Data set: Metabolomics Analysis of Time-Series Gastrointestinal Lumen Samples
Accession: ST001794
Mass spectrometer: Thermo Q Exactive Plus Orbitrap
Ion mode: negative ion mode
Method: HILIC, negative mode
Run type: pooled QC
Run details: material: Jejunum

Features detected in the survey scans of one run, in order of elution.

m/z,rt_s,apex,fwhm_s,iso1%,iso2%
336.858,604,1.5e5,2,-,-
97.958,604,1.3e5,2,-,-
277.023,604,1.2e5,2,-,-
393.033,604,1.0e5,2,-,-
174.936,604,1.0e5,2,-,-
451.054,604,3.9e5,2,21,61
406.065,604,1.1e5,2,22,-
207.013,604,5.3e5,3,7,-
405.117,604,1.5e5,3,15,-
355.087,604,2.5e5,2,15,-
89.023,604,2.3e5,4,-,-
163.023,604,1.8e5,10,-,-
115.002,604,1.4e5,4,-,-
135.047,605,5.1e5,3,-,-
331.983,605,1.9e5,8,15,-
193.059,605,1.4e5,12,5,-
327.092,605,1.3e5,7,17,-
545.150,605,1.3e5,1,24,-
237.061,605,1.2e5,27,-,-
763.180,605,1.0e5,1,22,-
160.975,606,6.5e5,1,-,-
114.987,606,3.5e5,1,-,-
116.927,606,1.6e5,8,-,-
665.214,607,4.8e5,3,25,7
701.190,607,4.1e5,2,27,33
711.219,607,1.9e5,3,29,14
131.983,607,1.4e5,4,18,-
115.988,607,1.1e5,3,8,-
388.935,607,1.4e5,3,35,-
386.938,607,3.4e5,3,-,-
262.929,607,2.7e5,4,26,-
387.939,607,1.7e5,3,-,-
322.940,607,1.6e5,5,-,-
61.987,607,1.1e5,27,-,-
116.927,608,1.5e5,2,-,-
112.984,608,3.2e5,2,-,-
96.959,608,3.6e5,6,-,-
89.023,608,1.8e5,2,-,-
264.927,608,1.7e5,3,23,-
148.948,608,1.5e5,5,-,-
